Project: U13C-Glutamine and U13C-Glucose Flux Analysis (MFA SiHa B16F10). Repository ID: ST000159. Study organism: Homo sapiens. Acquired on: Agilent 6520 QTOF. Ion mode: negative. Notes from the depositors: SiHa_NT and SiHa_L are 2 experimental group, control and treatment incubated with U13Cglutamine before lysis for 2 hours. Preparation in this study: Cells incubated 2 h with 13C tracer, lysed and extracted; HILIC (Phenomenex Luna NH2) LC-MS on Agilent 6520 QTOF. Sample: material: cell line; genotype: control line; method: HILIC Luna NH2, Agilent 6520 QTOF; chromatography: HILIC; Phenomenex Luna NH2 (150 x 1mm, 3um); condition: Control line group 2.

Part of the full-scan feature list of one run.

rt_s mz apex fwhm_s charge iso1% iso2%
1618 705.990 4.4e3 5 - - -
1619 173.958 1.8e4 424 - - -
1628 1040.040 1.0e4 4 1 28 -
1628 966.004 5.7e3 5 - - -
1633 235.182 1.1e4 19 - - -
1634 236.177 3.8e3 18 - - -
1635 1040.039 1.1e4 4 - - -
1635 416.269 4.0e3 49 - - -
1636 93.036 2.2e4 18 - - -
1638 211.080 4.5e4 16 1 16 6
1638 59.016 3.2e4 18 1 3 -
1638 289.058 2.2e4 19 1 23 10
1638 433.294 4.1e3 61 - - -
1639 271.101 5.0e4 18 1 19 7
1640 194.937 3.9e3 25 - - -
1645 265.149 6.8e4 21 1 14 7
1645 227.202 1.2e4 20 1 15 -
1645 439.114 5.0e3 17 1 25 -
1645 255.233 4.5e3 21 - - -
1648 285.099 3.0e4 20 1 22 11
1652 345.116 7.8e3 19 - - -
1659 283.264 6.0e3 23 - - -
1668 543.100 1.0e4 28 1 47 28
1668 359.118 6.8e3 19 1 34 -
1669 467.169 5.4e3 15 - - -
1671 405.156 1.7e5 22 1 30 12
1671 441.132 3.5e4 20 1 34 44
1672 465.170 3.4e4 22 1 36 15
1686 534.809 5.3e3 140 - - -
1688 263.005 1.1e4 221 - - -
1695 479.175 7.9e3 28 - - -
1698 414.873 4.6e3 144 - - -
1702 475.842 4.9e3 170 - - -
1702 395.868 4.3e3 157 - - -
1707 474.842 1.3e4 183 - - -
1707 286.912 5.8e3 276 1 27 -
1707 476.840 3.8e3 172 - - -
1709 396.865 1.8e4 167 1 31 25
1712 456.831 4.8e3 172 1 42 -
1715 473.845 3.6e3 138 - - -
1717 332.270 6.9e3 46 - - -
1721 391.289 2.8e4 44 - - -
1721 331.268 2.7e4 48 - - -
1725 392.291 8.1e3 42 - - -
1726 409.244 5.3e3 49 - - -
1728 635.208 8.2e3 30 1 51 50
1729 599.231 2.1e4 37 1 49 23
1763 885.549 7.4e3 21 1 54 -
1764 1040.040 1.0e5 5 1 24 5
1764 1158.095 4.6e3 5 1 32 -
1765 980.018 4.3e5 6 1 21 4
1765 982.994 2.1e4 5 1 24 5
1765 999.921 1.5e4 6 1 22 101
1765 996.011 1.4e4 6 1 21 5
1765 261.060 4.3e3 9 - - -
1770 955.972 1.9e5 4 1 18 32
1770 966.001 1.4e5 4 1 32 7
1770 119.036 1.0e5 4 1 7 1
1770 805.986 8.8e4 4 1 17 -
1770 1176.237 2.1e4 4 1 37 9
1770 705.991 1.1e4 10 1 18 -
1770 691.974 6.9e3 4 1 19 12
1770 255.232 6.0e3 9 1 21 -
1770 283.263 5.0e3 10 1 25 -
1770 1033.987 4.5e3 6 1 24 -
1770 237.091 4.4e3 12 - - -
1770 855.979 3.8e3 3 - - -
1774 208.934 6.3e3 266 - - -
1777 389.309 1.9e4 66 - - -
1780 390.311 6.1e3 65 - - -
1782 744.554 1.5e4 106 1 47 -
1784 329.288 7.4e3 69 - - -
1835 175.043 3.0e4 499 - - -
1871 848.611 4.5e3 129 - - -
1878 248.972 5.3e3 295 - - -
1882 176.045 4.1e3 316 - - -
1894 846.624 4.4e3 134 - - -
1901 207.069 1.3e4 341 - - -
1924 966.001 2.9e4 6 - - -
1924 1040.038 1.7e4 4 1 28 -
1924 982.990 4.6e3 4 - - -
1928 172.963 3.4e4 6 1 12 -
1928 232.930 9.5e3 6 - - -
1928 263.011 5.2e3 6 - - -
1928 286.917 4.2e3 6 - - -
1930 207.075 1.4e4 6 1 17 -
1930 271.106 3.8e3 13 - - -
1931 265.154 9.1e3 13 - - -
1933 292.899 4.0e3 11 - - -
1935 175.050 3.1e4 13 1 13 -
1936 172.966 3.4e4 4 - - -
1936 207.078 1.5e4 4 - - -
1936 336.905 1.1e4 13 - - -
1937 263.014 5.1e3 6 1 20 -
1958 474.842 5.2e3 112 - - -
1976 247.044 3.7e3 52 - - -
2007 247.046 3.6e3 10 - - -
2021 271.099 4.3e3 123 - - -
2023 247.044 3.8e3 42 - - -
